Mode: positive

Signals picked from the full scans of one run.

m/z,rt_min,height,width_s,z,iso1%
544.488,17.46,4.2e1,4,-,-
530.458,17.46,4.2e1,6,-,-
809.854,17.46,2.8e1,6,-,-
758.739,17.46,2.8e1,4,-,-
529.431,17.46,2.7e1,7,-,-
464.414,17.46,2.7e1,7,-,-
700.662,17.47,6.7e1,8,-,-
651.660,17.47,6.1e1,9,-,-
643.593,17.47,6.0e1,7,-,-
657.598,17.47,5.7e1,12,-,-
693.700,17.47,3.5e1,9,-,-
746.757,17.47,3.0e1,4,-,-
495.467,17.47,2.5e1,5,-,-
313.234,17.47,2.2e1,5,-,-
436.376,17.47,1.6e1,5,-,-
512.514,17.48,6.9e1,21,-,-
677.656,17.48,6.5e1,7,-,-
469.925,17.48,5.2e1,8,-,-
713.663,17.48,2.7e1,3,-,-
496.480,17.49,6.5e1,8,-,-
684.632,17.49,6.3e1,21,-,-
716.699,17.49,5.4e1,11,-,-
523.501,17.49,4.9e1,4,-,-
559.490,17.49,4.9e1,14,-,-
484.481,17.49,4.3e1,7,-,-
605.894,17.49,4.2e1,8,-,-
399.315,17.49,4.2e1,8,-,-
669.590,17.49,3.7e1,3,-,-
768.730,17.49,2.7e1,3,-,-
664.453,17.49,1.7e1,6,-,-
670.613,17.50,6.3e1,7,-,-
583.590,17.50,6.1e1,10,-,-
338.336,17.50,4.3e1,8,-,-
514.529,17.50,3.7e1,4,-,-
1142.714,17.50,1.7e1,2,-,-
734.756,17.50,6.5e1,4,-,-
413.271,17.50,4.9e1,7,-,-
698.659,17.50,4.7e1,10,-,-
559.499,17.50,3.9e1,6,-,-
533.484,17.50,3.4e1,3,-,-
466.424,17.50,3.3e1,5,-,-
304.969,17.50,2.0e1,3,-,-
750.509,17.50,1.9e1,6,-,-
702.678,17.51,6.6e1,6,1,64
675.650,17.51,6.0e1,12,-,-
682.617,17.51,5.4e1,14,-,-
802.791,17.51,4.3e1,15,-,-
545.482,17.51,3.8e1,4,-,-
480.442,17.51,3.6e1,4,-,-
490.445,17.51,3.0e1,6,-,-
766.738,17.51,2.7e1,6,-,-
503.421,17.51,2.3e1,10,-,-
637.523,17.51,2.2e1,5,-,-
945.841,17.51,2.1e1,5,-,-
429.319,17.51,2.1e1,6,-,-
485.485,17.51,1.7e1,5,-,-
518.461,17.52,4.4e1,7,-,-
906.828,17.52,3.7e1,6,-,-
499.491,17.52,2.2e1,4,-,-
1006.759,17.52,2.0e1,5,-,-
546.490,17.53,6.3e1,8,-,-
584.603,17.53,6.2e1,12,-,-
569.572,17.53,5.3e1,10,-,-
570.594,17.53,4.9e1,7,-,-
494.461,17.53,4.8e1,3,-,-
732.728,17.53,4.4e1,5,-,-
511.502,17.53,4.1e1,4,-,-
492.459,17.53,3.6e1,3,-,-
542.452,17.53,2.1e1,2,-,-
472.482,17.53,1.8e1,3,-,-
341.265,17.53,1.7e1,7,-,-
435.362,17.53,1.3e1,6,-,-
601.528,17.54,6.9e1,4,-,-
532.474,17.54,6.3e1,5,-,-
558.482,17.54,5.3e1,3,-,-
555.559,17.54,4.6e1,7,-,-
515.409,17.54,2.6e1,4,-,-
493.454,17.54,2.6e1,5,-,-
425.362,17.54,2.2e1,7,-,-
502.429,17.54,1.7e1,5,-,-
539.523,17.55,6.7e1,6,-,-
629.557,17.55,6.3e1,5,-,-
728.684,17.55,4.8e1,5,1,58
671.613,17.55,4.6e1,5,-,-
667.674,17.55,4.4e1,3,-,-
399.307,17.55,3.6e1,10,-,-
493.444,17.55,2.2e1,4,-,-
629.567,17.56,5.3e1,5,-,-
613.520,17.56,5.2e1,5,-,-
519.460,17.56,3.5e1,14,-,-
697.629,17.56,2.8e1,7,-,-
1113.766,17.56,1.6e1,5,-,-
524.834,17.56,1.2e1,3,-,-
523.494,17.56,5.0e1,2,-,-
653.669,17.56,4.8e1,8,-,-
544.474,17.56,4.4e1,8,-,-
468.449,17.56,3.8e1,4,-,-
102.087,17.56,2.5e1,7,-,-
456.454,17.56,1.7e1,4,-,-
505.444,17.57,2.7e1,8,-,-
